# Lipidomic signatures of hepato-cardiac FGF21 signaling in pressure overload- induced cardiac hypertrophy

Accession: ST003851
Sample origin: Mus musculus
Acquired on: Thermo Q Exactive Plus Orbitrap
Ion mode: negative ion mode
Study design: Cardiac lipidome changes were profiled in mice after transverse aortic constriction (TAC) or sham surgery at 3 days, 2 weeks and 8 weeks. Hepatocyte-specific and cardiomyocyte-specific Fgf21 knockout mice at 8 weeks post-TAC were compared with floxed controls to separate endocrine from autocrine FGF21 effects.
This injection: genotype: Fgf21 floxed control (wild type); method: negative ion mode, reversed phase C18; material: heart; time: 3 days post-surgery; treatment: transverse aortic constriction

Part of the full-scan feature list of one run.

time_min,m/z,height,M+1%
6.98,367.004,1.1e5,-
6.98,403.022,8.3e4,-
6.98,791.708,1.4e5,-
6.98,235.003,1.2e5,-
6.98,299.016,9.3e4,-
6.98,171.019,8.9e4,-
6.98,455.036,8.2e4,-
6.99,780.518,2.5e5,-
6.99,776.525,1.3e5,-
6.99,365.024,1.2e5,-
6.99,391.003,7.1e4,-
7.00,767.524,2.0e5,-
7.00,860.545,1.8e5,-
7.00,816.534,1.7e5,-
7.00,761.820,1.7e5,-
7.00,796.529,1.7e5,-
7.00,768.545,1.3e5,-
7.01,790.702,2.1e5,-
7.01,763.201,1.3e5,-
7.01,381.020,1.2e5,-
7.01,283.001,1.0e5,-
7.05,910.439,1.8e5,-
7.05,481.013,7.8e4,-
7.06,577.032,1.3e5,-
7.06,557.025,9.5e4,-
7.08,351.009,9.9e4,-
7.10,792.555,2.0e5,-
7.10,793.539,1.7e5,-
7.10,187.941,1.2e5,-
7.10,224.996,8.7e4,-
7.10,447.028,8.2e4,-
7.11,806.535,2.4e5,49
7.11,220.887,1.4e5,-
7.11,233.004,1.1e5,-
7.13,921.460,2.1e5,-
7.13,529.031,8.9e4,-
7.13,323.014,6.9e4,-
7.14,580.495,3.0e5,33
7.14,258.901,1.2e5,-
7.14,299.016,1.0e5,-
7.14,559.041,9.9e4,-
7.14,373.012,9.6e4,-
7.14,467.034,7.4e4,-
7.15,200.858,3.3e5,-
7.15,793.558,1.7e5,-
7.15,311.169,1.5e5,-
7.15,820.424,1.1e5,-
7.15,858.542,6.4e4,-
7.16,317.007,1.2e5,-
7.16,509.044,1.2e5,-
7.16,413.026,1.2e5,-
7.16,821.428,9.4e4,-
7.16,162.892,8.7e4,-
7.16,563.016,8.4e4,-
7.16,202.993,8.0e4,-
7.16,437.023,7.1e4,-
7.16,527.035,7.0e4,-
7.16,257.005,6.3e4,-
7.18,771.518,1.5e5,-
7.18,611.035,9.1e4,-
7.18,226.995,8.5e4,-
7.18,415.021,8.3e4,-
7.18,501.036,7.7e4,-
7.19,455.014,8.6e4,-
7.19,229.009,7.6e4,-
7.19,661.032,6.9e4,-
7.20,938.456,2.5e5,-
7.20,233.154,6.8e4,-
7.22,744.565,3.1e5,46
7.22,936.456,2.3e5,-
7.22,241.010,1.2e5,-
7.22,164.996,8.6e4,-
7.22,252.994,7.8e4,-
7.22,353.025,7.7e4,-
7.23,886.456,3.4e5,-
7.23,819.538,2.5e5,-
7.23,218.988,1.3e5,-
7.23,787.796,1.2e5,-
7.23,333.018,1.2e5,-
7.23,760.515,1.1e5,-
7.23,249.019,1.0e5,-
7.23,934.416,9.3e4,-
7.24,399.011,1.0e5,-
7.25,775.532,1.6e5,-
7.25,204.940,8.3e4,-
7.26,838.578,2.6e5,-
7.26,832.551,1.8e5,56
7.26,789.250,1.3e5,-
7.26,723.509,1.1e5,-
7.26,485.026,7.7e4,-
7.27,202.996,1.1e5,-
7.27,152.996,1.0e5,-
7.27,365.025,8.3e4,-
7.28,259.001,1.1e5,-
7.29,742.524,2.8e5,64
7.29,764.545,2.4e5,-
7.29,887.458,1.9e5,-
7.29,267.010,1.7e5,-
7.30,856.512,2.1e5,-
7.30,250.995,1.5e5,-
7.30,369.000,9.5e4,-
7.30,156.894,8.1e4,-
7.30,457.032,7.8e4,-
7.31,547.022,8.8e4,-
7.31,433.049,7.9e4,-
7.31,687.030,6.5e4,-
7.32,948.543,1.5e5,-
7.32,870.548,9.0e4,-
7.33,431.016,1.4e5,-
7.33,449.007,8.6e4,-
7.33,845.449,8.0e4,-
7.33,467.035,8.0e4,-
7.34,215.009,2.8e5,-
7.34,417.018,7.3e4,-
7.36,880.599,2.5e5,-
7.36,373.011,1.4e5,-
7.36,983.496,1.4e5,97
7.36,233.004,1.4e5,-
7.36,465.018,1.1e5,-
7.36,171.019,8.8e4,-
7.36,214.993,8.6e4,-
7.36,565.049,7.7e4,-
7.36,509.025,7.7e4,-
7.36,477.038,7.6e4,-
7.36,641.045,7.4e4,-
7.37,951.491,2.4e5,70
7.37,950.491,1.5e5,-
7.37,218.988,1.1e5,-
7.37,437.024,9.7e4,-
7.37,245.004,8.9e4,-
7.37,475.022,7.9e4,-
7.37,445.012,6.6e4,-
7.38,916.539,2.4e5,56
7.38,405.018,1.4e5,-
7.38,387.027,1.0e5,-
7.38,202.939,9.6e4,-
7.38,220.984,8.0e4,-
7.38,657.056,7.7e4,-
7.38,547.058,7.4e4,-
7.38,199.001,6.5e4,-
7.38,461.006,6.3e4,-
7.38,393.020,6.2e4,-
7.38,207.004,6.2e4,-
7.39,367.004,1.0e5,-
7.39,766.540,9.7e4,-
7.39,451.039,8.9e4,-
7.39,419.033,8.8e4,-
7.39,453.019,8.3e4,-
7.39,982.497,8.1e4,-
7.39,559.041,7.9e4,-
7.39,597.019,7.5e4,-
7.40,688.493,1.7e5,42
7.40,205.009,9.0e4,-
7.40,301.012,8.5e4,-
7.40,477.018,8.3e4,-
7.40,230.988,8.0e4,-
7.40,575.053,7.2e4,-
7.40,545.026,7.1e4,-
7.40,569.025,7.0e4,-
7.40,183.006,6.4e4,-
7.40,489.038,6.3e4,-
7.40,443.016,6.2e4,-
7.42,273.017,1.0e5,-
7.42,154.991,8.5e4,-
7.42,497.025,8.5e4,-
7.42,389.006,8.0e4,-
7.42,729.057,7.5e4,-
7.42,173.002,7.3e4,-
7.42,345.019,7.3e4,-
7.42,483.009,6.6e4,-
7.42,381.000,6.4e4,-
7.43,353.005,7.3e4,-
7.43,274.996,6.2e4,-
7.44,696.499,1.6e5,37
7.44,241.010,1.5e5,-
7.44,192.988,1.1e5,-
7.44,218.988,1.1e5,-
7.44,539.035,9.7e4,-
7.44,381.020,9.4e4,-
7.44,353.025,9.1e4,-
7.44,813.540,8.2e4,-
7.44,180.991,7.5e4,-
7.44,473.005,7.1e4,-
7.44,315.028,6.6e4,-
7.44,411.010,6.6e4,-
7.44,320.998,6.3e4,-
7.46,226.994,1.4e5,-
7.46,162.892,1.3e5,-
7.46,262.995,9.9e4,-
7.46,307.002,9.4e4,-
7.46,593.044,7.8e4,-
7.46,321.018,7.8e4,-
7.46,303.008,7.6e4,-
7.46,549.038,7.6e4,-
7.46,591.028,6.7e4,-
7.47,173.925,9.3e4,-
7.47,212.997,8.8e4,-
7.47,332.999,8.7e4,-
7.47,395.015,8.3e4,-
7.47,413.026,7.6e4,-
